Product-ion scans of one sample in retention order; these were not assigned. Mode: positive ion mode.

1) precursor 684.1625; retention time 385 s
84.083 ... 166; 102.060 ... 141
108.090 ... 148; 248.142 ... 143
429.182 ... 153; 461.067 ... 162
499.147 ... 160; 500.166 ... 136
512.237 ... 146; 521.145 ... 999
521.451 ... 136; 522.144 ... 266
535.150 ... 178; 539.147 ... 328
540.103 ... 141; 551.191 ... 134
562.166 ... 134; 594.167 ... 627
595.175 ... 270; 638.152 ... 190
656.169 ... 700; 657.172 ... 643

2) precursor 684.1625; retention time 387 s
133.093 ... 90; 292.200 ... 99
293.210 ... 110; 315.063 ... 90
444.084 ... 126; 449.176 ... 99
521.137 ... 726; 521.214 ... 113
522.140 ... 192; 539.153 ... 116
592.164 ... 100; 594.169 ... 504
595.167 ... 375; 612.169 ... 117
613.184 ... 105; 626.159 ... 105
637.170 ... 99; 638.151 ... 256
655.167 ... 119; 656.167 ... 999
657.177 ... 396; 658.161 ... 175

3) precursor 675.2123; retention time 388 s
521.143 ... 83; 557.157 ... 126
594.172 ... 43; 595.168 ... 62
614.179 ... 97; 616.176 ... 999
617.178 ... 429; 618.182 ... 119
638.165 ... 45; 656.166 ... 100

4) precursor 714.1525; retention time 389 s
217.102 ... 86; 245.197 ... 106
282.930 ... 81; 311.278 ... 80
316.933 ... 81; 337.089 ... 81
356.818 ... 78; 373.120 ... 78
415.137 ... 86; 436.955 ... 80
438.206 ... 111; 478.724 ... 110
485.520 ... 88; 537.141 ... 88
562.038 ... 78; 614.181 ... 113
616.176 ... 999; 616.261 ... 106
617.173 ... 370; 618.206 ... 81
634.177 ... 102; 695.000 ... 99

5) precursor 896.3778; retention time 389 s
474.575 ... 49; 549.130 ... 46
598.809 ... 55; 603.273 ... 46
614.176 ... 96; 615.928 ... 43
616.009 ... 53; 616.178 ... 999
616.264 ... 50; 617.179 ... 419
617.287 ... 61; 618.189 ... 59
620.111 ... 42; 634.193 ... 52
656.169 ... 125; 657.184 ... 67
693.084 ... 41; 729.062 ... 46
742.396 ... 51; 772.097 ... 51
773.124 ... 45; 801.080 ... 55

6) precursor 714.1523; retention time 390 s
104.108 ... 72; 122.050 ... 63
167.084 ... 65; 181.087 ... 67
301.284 ... 80; 322.274 ... 67
382.998 ... 68; 435.207 ... 66
437.186 ... 71; 457.289 ... 78
467.238 ... 79; 558.170 ... 63
576.537 ... 66; 614.174 ... 100
615.654 ... 69; 616.174 ... 999
617.180 ... 327; 618.169 ... 67
618.271 ... 101; 618.992 ... 68
688.189 ... 63; 689.149 ... 69

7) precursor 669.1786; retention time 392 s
104.108 ... 98; 120.079 ... 95
176.138 ... 89; 248.013 ... 94
335.114 ... 97; 357.162 ... 84
360.226 ... 133; 418.103 ... 86
456.469 ... 94; 528.168 ... 109
530.738 ... 106; 535.144 ... 86
557.174 ... 86; 570.297 ... 103
614.179 ... 241; 616.176 ... 999
617.175 ... 235; 618.231 ... 83
621.426 ... 103; 657.200 ... 84
666.297 ... 95; 667.274 ... 97

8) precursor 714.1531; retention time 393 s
84.085 ... 126; 105.072 ... 114
179.054 ... 116; 207.135 ... 114
337.242 ... 106; 370.200 ... 116
371.750 ... 120; 380.276 ... 116
381.254 ... 134; 429.104 ... 116
497.201 ... 108; 503.190 ... 126
513.885 ... 106; 521.138 ... 116
570.117 ... 106; 614.179 ... 183
616.176 ... 999; 616.256 ... 183
617.180 ... 590; 618.185 ... 160
634.201 ... 134; 687.147 ... 118

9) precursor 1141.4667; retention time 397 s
104.111 ... 90; 251.122 ... 107
361.236 ... 131; 420.916 ... 96
487.814 ... 111; 542.319 ... 127
543.338 ... 101; 559.291 ... 105
582.275 ... 96; 616.176 ... 999
616.267 ... 94; 617.179 ... 703
617.402 ... 99; 618.187 ... 279
619.189 ... 116; 748.116 ... 133
751.115 ... 124; 858.249 ... 97
1137.331 ... 109; 1137.500 ... 133
1138.523 ... 94; 1141.453 ... 97

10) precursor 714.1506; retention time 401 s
80.036 ... 167; 164.923 ... 125
180.894 ... 120; 291.124 ... 118
301.878 ... 138; 330.158 ... 143
361.195 ... 109; 362.965 ... 120
365.203 ... 134; 377.271 ... 112
408.313 ... 109; 448.011 ... 123
492.894 ... 112; 516.475 ... 158
521.865 ... 152; 557.125 ... 140
581.158 ... 120; 611.740 ... 156
614.174 ... 216; 615.295 ... 132
616.177 ... 999; 617.180 ... 448

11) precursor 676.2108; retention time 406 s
131.074 ... 62; 184.084 ... 70
220.176 ... 70; 265.121 ... 80
329.201 ... 88; 350.073 ... 61
359.225 ... 79; 447.165 ... 60
516.239 ... 70; 521.141 ... 192
557.160 ... 122; 594.347 ... 60
595.159 ... 61; 612.183 ... 62
614.173 ... 69; 616.175 ... 999
617.178 ... 658; 617.262 ... 89
618.193 ... 223; 634.179 ... 92
656.169 ... 239; 657.158 ... 105

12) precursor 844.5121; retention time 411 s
87.106 ... 75; 104.113 ... 148
105.113 ... 101; 131.074 ... 77
152.066 ... 102; 175.142 ... 72
184.076 ... 83; 243.052 ... 72
349.263 ... 82; 351.238 ... 90
419.202 ... 79; 427.262 ... 76
459.249 ... 271; 518.322 ... 999
518.388 ... 136; 519.322 ... 158
520.324 ... 91; 575.966 ... 77
580.153 ... 95; 584.325 ... 86
616.165 ... 149; 617.249 ... 79

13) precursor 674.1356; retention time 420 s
175.084 ... 168; 270.963 ... 132
292.217 ... 137; 321.240 ... 141
355.243 ... 141; 365.328 ... 149
372.871 ... 134; 408.192 ... 153
411.315 ... 137; 460.278 ... 134
465.084 ... 149; 480.240 ... 127
495.036 ... 129; 522.144 ... 283
584.224 ... 146; 594.169 ... 189
614.181 ... 187; 616.175 ... 999
617.184 ... 297; 618.182 ... 213
631.319 ... 139; 656.184 ... 139

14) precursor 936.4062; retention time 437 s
294.857 ... 97; 314.856 ... 97
325.211 ... 117; 342.214 ... 97
343.234 ... 97; 343.311 ... 119
357.145 ... 112; 365.218 ... 108
371.164 ... 159; 378.287 ... 155
409.933 ... 95; 475.174 ... 112
507.139 ... 99; 511.266 ... 102
616.086 ... 99; 616.175 ... 999
616.370 ... 97; 616.997 ... 113
617.186 ... 194; 618.187 ... 212
687.392 ... 99; 720.341 ... 99

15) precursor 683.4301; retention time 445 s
142.958 ... 131; 164.923 ... 149
184.082 ... 112; 213.056 ... 125
291.311 ... 140; 295.229 ... 125
333.235 ... 127; 335.129 ... 305
336.130 ... 114; 339.154 ... 114
363.272 ... 125; 369.198 ... 134
369.237 ... 145; 371.164 ... 219
463.337 ... 114; 478.433 ... 123
521.293 ... 118; 586.253 ... 125
586.331 ... 114; 648.410 ... 114
681.458 ... 116; 683.435 ... 999

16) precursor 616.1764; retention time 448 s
177.107 ... 88; 218.860 ... 87
229.144 ... 112; 241.057 ... 88
273.236 ... 79; 300.898 ... 80
329.155 ... 90; 334.267 ... 85
335.124 ... 338; 335.219 ... 131
336.133 ... 101; 336.259 ... 125
359.214 ... 80; 375.208 ... 81
536.779 ... 85; 557.162 ... 536
557.258 ... 95; 558.163 ... 218
559.166 ... 90; 559.197 ... 85
614.187 ... 96; 616.175 ... 999

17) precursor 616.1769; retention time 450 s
104.115 ... 92; 121.110 ... 89
124.092 ... 88; 137.137 ... 86
164.115 ... 82; 181.063 ... 79
186.914 ... 80; 274.901 ... 80
288.205 ... 88; 301.143 ... 106
302.142 ... 86; 307.200 ... 86
335.132 ... 100; 335.218 ... 128
335.263 ... 91; 336.257 ... 101
337.208 ... 115; 381.126 ... 88
557.163 ... 337; 558.173 ... 110
614.180 ... 118; 616.177 ... 999

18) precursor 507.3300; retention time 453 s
140.076 ... 129; 149.003 ... 129
149.027 ... 120; 164.931 ... 148
192.110 ... 133; 193.012 ... 122
224.018 ... 112; 230.162 ... 118
293.237 ... 114; 308.228 ... 133
333.166 ... 114; 350.839 ... 112
365.275 ... 118; 367.308 ... 129
371.157 ... 122; 390.296 ... 114
445.233 ... 116; 461.268 ... 125
468.128 ... 118; 481.224 ... 138
504.314 ... 114; 507.324 ... 999

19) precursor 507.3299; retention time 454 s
113.059 ... 134; 116.990 ... 145
141.101 ... 145; 142.024 ... 149
142.064 ... 125; 161.036 ... 119
176.064 ... 112; 180.892 ... 130
193.045 ... 140; 201.106 ... 105
263.200 ... 149; 268.173 ... 105
277.220 ... 145; 280.193 ... 149
301.141 ... 134; 337.338 ... 143
371.151 ... 204; 419.251 ... 121
419.682 ... 114; 449.291 ... 105
453.358 ... 158; 507.333 ... 999

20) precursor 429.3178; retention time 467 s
70.973 ... 97; 130.093 ... 85
133.091 ... 77; 134.074 ... 109
140.074 ... 74; 148.981 ... 100
156.093 ... 69; 186.916 ... 84
201.058 ... 85; 209.082 ... 82
234.115 ... 85; 254.796 ... 82
296.987 ... 93; 309.109 ... 72
311.292 ... 85; 313.169 ... 106
315.802 ... 65; 324.329 ... 140
325.330 ... 100; 338.207 ... 71
427.200 ... 78; 429.319 ... 999

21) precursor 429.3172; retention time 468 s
89.067 ... 74; 99.051 ... 73
115.094 ... 93; 133.948 ... 84
136.056 ... 81; 138.062 ... 91
138.107 ... 100; 145.105 ... 77
150.101 ... 84; 153.099 ... 98
161.071 ... 82; 186.989 ... 66
259.209 ... 84; 261.072 ... 80
269.248 ... 84; 276.138 ... 70
277.908 ... 98; 293.244 ... 77
308.130 ... 66; 324.326 ... 293
371.191 ... 84; 429.319 ... 999

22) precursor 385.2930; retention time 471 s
94.078 ... 140; 95.093 ... 166
121.106 ... 170; 135.084 ... 153
135.121 ... 111; 147.121 ... 122
179.163 ... 111; 209.120 ... 114
222.083 ... 129; 267.253 ... 135
291.196 ... 118; 296.162 ... 114
297.278 ... 122; 324.328 ... 359
324.394 ... 129; 325.337 ... 170
327.227 ... 179; 332.260 ... 140
341.373 ... 116; 383.139 ... 160
383.326 ... 127; 385.292 ... 999

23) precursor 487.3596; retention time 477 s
145.067 ... 92; 164.923 ... 93
165.099 ... 80; 178.140 ... 100
183.047 ... 97; 195.102 ... 85
215.141 ... 129; 234.154 ... 88
242.284 ... 87; 272.175 ... 105
291.233 ... 124; 293.200 ... 92
294.082 ... 85; 309.094 ... 75
310.059 ... 75; 345.137 ... 87
365.222 ... 83; 371.245 ... 88
388.155 ... 82; 438.194 ... 92
443.177 ... 146; 487.358 ... 999

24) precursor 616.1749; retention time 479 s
135.903 ... 112; 160.033 ... 107
164.933 ... 202; 183.230 ... 118
240.095 ... 118; 245.188 ... 112
291.228 ... 107; 301.150 ... 114
321.233 ... 183; 327.231 ... 172
335.208 ... 112; 343.222 ... 177
349.233 ... 107; 350.299 ... 120
360.213 ... 111; 365.138 ... 109
392.317 ... 120; 557.168 ... 389
558.159 ... 120; 558.245 ... 118
614.207 ... 114; 616.176 ... 999

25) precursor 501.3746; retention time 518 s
140.995 ... 125; 165.166 ... 142
166.112 ... 123; 172.172 ... 114
194.076 ... 125; 235.130 ... 106
279.198 ... 108; 287.183 ... 112
309.108 ... 104; 321.240 ... 108
329.202 ... 102; 332.869 ... 106
353.178 ... 117; 379.177 ... 102
391.821 ... 125; 422.214 ... 119
433.269 ... 117; 448.347 ... 129
454.310 ... 152; 462.327 ... 137
497.436 ... 102; 501.374 ... 999

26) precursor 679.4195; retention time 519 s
119.115 ... 39; 163.116 ... 40
164.934 ... 29; 179.129 ... 27
180.895 ... 37; 255.943 ... 30
268.874 ... 35; 286.066 ... 28
325.197 ... 49; 327.232 ... 28
343.223 ... 30; 351.280 ... 56
355.195 ... 30; 401.235 ... 28
435.208 ... 30; 491.369 ... 32
551.328 ... 29; 624.541 ... 34
675.531 ... 28; 676.570 ... 32
677.402 ... 50; 679.418 ... 999

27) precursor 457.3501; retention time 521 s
97.104 ... 104; 121.106 ... 87
131.094 ... 78; 151.077 ... 80
167.044 ... 92; 195.139 ... 97
223.207 ... 118; 242.290 ... 78
245.095 ... 98; 253.266 ... 103
258.094 ... 80; 261.140 ... 84
313.302 ... 80; 324.122 ... 80
328.723 ... 83; 366.827 ... 90
376.164 ... 87; 379.212 ... 89
395.213 ... 90; 405.374 ... 87
415.264 ... 95; 457.349 ... 999

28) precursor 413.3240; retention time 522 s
66.067 ... 74; 81.078 ... 97
82.950 ... 97; 113.101 ... 72
123.118 ... 100; 125.102 ... 108
131.033 ... 87; 148.983 ... 87
186.110 ... 95; 194.043 ... 80
196.059 ... 82; 200.132 ... 87
214.113 ... 92; 229.069 ... 92
275.128 ... 74; 281.952 ... 95
292.146 ... 75; 313.158 ... 84
329.240 ... 72; 355.266 ... 74
369.149 ... 105; 413.323 ... 999

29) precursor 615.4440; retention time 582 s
87.054 ... 116; 109.091 ... 108
121.042 ... 118; 133.090 ... 153
167.118 ... 112; 203.135 ... 112
204.907 ... 108; 211.105 ... 126
225.043 ... 118; 231.122 ... 126
245.976 ... 124; 310.070 ... 112
313.300 ... 168; 322.206 ... 108
328.174 ... 134; 335.197 ... 122
358.273 ... 114; 402.840 ... 110
421.140 ... 108; 597.127 ... 112
609.912 ... 120; 615.444 ... 999

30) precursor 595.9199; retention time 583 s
89.064 ... 92; 130.165 ... 107
133.089 ... 115; 161.129 ... 98
166.089 ... 87; 177.119 ... 89
178.111 ... 84; 189.094 ... 95
210.127 ... 86; 254.136 ... 93
294.990 ... 81; 298.177 ... 109
341.339 ... 92; 361.297 ... 90
373.235 ... 101; 410.762 ... 93
495.447 ... 86; 509.362 ... 92
537.393 ... 999; 537.494 ... 99
538.399 ... 194; 542.365 ... 87

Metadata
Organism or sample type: Mus musculus
Mass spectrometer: maXis
Preparation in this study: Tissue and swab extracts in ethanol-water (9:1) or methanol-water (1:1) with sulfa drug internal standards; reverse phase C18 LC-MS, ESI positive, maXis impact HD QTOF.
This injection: health: healthy; sex: female; extract: ethanol-water (9:1); genotype: specific pathogen free; method: extraction ethanol-water (9:1); C18 positive ESI
Project: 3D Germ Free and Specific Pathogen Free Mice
